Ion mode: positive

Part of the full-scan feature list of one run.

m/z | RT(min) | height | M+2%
182.957 | 13.67 | 3.5e1 | -
527.229 | 13.67 | 2.3e1 | -
154.960 | 13.67 | 1.8e1 | -
140.991 | 13.67 | 4.0e1 | -
141.986 | 13.67 | 2.7e1 | -
145.950 | 13.67 | 2.3e1 | -
271.087 | 13.69 | 2.0e1 | -
337.272 | 13.70 | 5.0e1 | -
186.975 | 13.70 | 3.0e1 | -
290.604 | 13.70 | 2.8e1 | -
536.185 | 13.71 | 2.7e1 | -
399.296 | 13.71 | 2.6e1 | -
138.972 | 13.71 | 2.6e1 | -
443.328 | 13.71 | 2.1e1 | -
245.878 | 13.71 | 1.7e1 | -
483.262 | 13.72 | 6.0e1 | -
541.168 | 13.72 | 4.5e1 | -
340.347 | 13.72 | 1.7e1 | -
506.253 | 13.73 | 5.4e1 | -
270.095 | 13.73 | 4.6e1 | -
448.243 | 13.73 | 3.6e1 | -
466.257 | 13.74 | 3.5e1 | -
158.962 | 13.75 | 2.3e1 | -
417.233 | 13.76 | 3.0e1 | -
144.978 | 13.76 | 1.7e1 | -
336.321 | 13.77 | 4.4e1 | -
100.006 | 13.79 | 1.9e1 | -
182.962 | 13.80 | 4.2e1 | -
290.606 | 13.80 | 1.4e1 | -
113.016 | 13.81 | 3.2e1 | -
539.182 | 13.83 | 4.1e1 | -
101.069 | 13.83 | 2.5e1 | -
376.315 | 13.83 | 1.8e1 | -
429.309 | 13.84 | 3.0e1 | -
417.230 | 13.88 | 2.5e1 | -
245.869 | 13.88 | 1.4e1 | -
186.975 | 13.88 | 3.6e1 | -
115.962 | 13.88 | 3.0e1 | -
165.985 | 13.88 | 1.8e1 | -
111.517 | 13.89 | 5.3e1 | -
